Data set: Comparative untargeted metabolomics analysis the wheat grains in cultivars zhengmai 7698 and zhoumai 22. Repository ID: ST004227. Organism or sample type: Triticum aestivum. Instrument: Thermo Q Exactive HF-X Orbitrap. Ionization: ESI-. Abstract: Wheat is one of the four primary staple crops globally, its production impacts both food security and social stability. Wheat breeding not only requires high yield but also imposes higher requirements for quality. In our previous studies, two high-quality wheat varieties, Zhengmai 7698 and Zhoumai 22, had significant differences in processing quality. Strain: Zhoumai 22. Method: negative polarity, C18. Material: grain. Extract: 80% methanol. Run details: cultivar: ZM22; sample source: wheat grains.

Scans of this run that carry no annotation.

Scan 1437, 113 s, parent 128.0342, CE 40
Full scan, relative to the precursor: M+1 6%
62.5186 (100), 62.5217 (60), 128.0347 (48), 124.7568 (47), 89.6449 (46), 51.2357 (41)

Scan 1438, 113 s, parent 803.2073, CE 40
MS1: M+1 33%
300.9754 (100), 301.0171 (46), 93.9887 (33), 434.4230 (32), 494.5115 (27), 255.0215 (26), 138.0645 (24)

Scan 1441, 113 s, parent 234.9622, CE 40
96.9589 (100), 115.0026 (22), 147.0032 (17), 217.1952 (16), 96.9690 (13), 190.9928 (12), 78.9577 (9), 71.0126 (9), 188.9288 (6), 166.9967 (6), 234.9593 (4), 127.0399 (4), 162.9997 (4), 155.0349 (4), 199.0260 (4)

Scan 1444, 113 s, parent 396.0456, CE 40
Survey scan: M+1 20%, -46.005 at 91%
350.0454 (100), 328.0630 (72), 300.9955 (56), 283.8189 (29), 350.6726 (28)

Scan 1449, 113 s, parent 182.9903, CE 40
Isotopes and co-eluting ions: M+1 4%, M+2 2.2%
115.0026 (100), 71.0126 (36), 168.0059 (5), 137.0211 (4), 124.0154 (3)

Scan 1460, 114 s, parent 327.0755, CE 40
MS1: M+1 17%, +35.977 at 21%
327.0752 (100), 214.2498 (29), 300.9732 (21), 165.0229 (14), 152.9175 (13), 101.0238 (13), 59.0129 (12), 93.0337 (12), 113.0238 (12), 222.9276 (11), 96.9596 (10), 312.0540 (9)

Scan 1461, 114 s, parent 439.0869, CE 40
96.9600 (100), 96.9695 (96), 217.1430 (42), 78.9579 (35), 300.9827 (10), 310.8446 (7), 399.7322 (6), 66.0597 (5), 394.6634 (5), 162.0561 (5)

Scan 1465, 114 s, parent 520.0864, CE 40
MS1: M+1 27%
215.2606 (100), 191.0215 (86), 300.9883 (72), 111.0080 (50), 138.0857 (28), 233.9281 (25), 206.7733 (24), 357.2600 (23), 215.1015 (22), 328.0582 (21), 159.1685 (19), 61.0749 (19)

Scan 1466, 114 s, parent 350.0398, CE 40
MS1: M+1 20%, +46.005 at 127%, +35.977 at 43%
350.0400 (100), 304.0584 (55), 144.0458 (32), 181.9899 (31), 215.2422 (29), 160.0079 (29), 128.0351 (18), 167.0442 (16), 140.1613 (15), 186.2038 (13), 162.9594 (13)

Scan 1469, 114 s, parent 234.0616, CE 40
216.0539 (100), 128.0351 (98), 234.0643 (98), 103.9198 (65), 50.0332 (52), 78.1103 (49)

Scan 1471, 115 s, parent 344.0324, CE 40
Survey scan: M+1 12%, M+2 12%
344.0322 (100), 217.1106 (46), 128.0358 (20), 310.0484 (17), 300.9837 (14), 197.0343 (14), 165.9924 (12), 153.0676 (10), 223.0150 (10), 254.0576 (9), 183.0195 (8), 133.0144 (7), 325.9416 (6), 298.0389 (6), 92.9917 (5)

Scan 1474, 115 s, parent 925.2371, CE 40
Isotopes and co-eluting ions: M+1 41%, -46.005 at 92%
217.8423 (100), 217.8166 (44), 300.9976 (36), 109.8479 (20), 70.9136 (20), 215.7705 (19), 102.9873 (17)
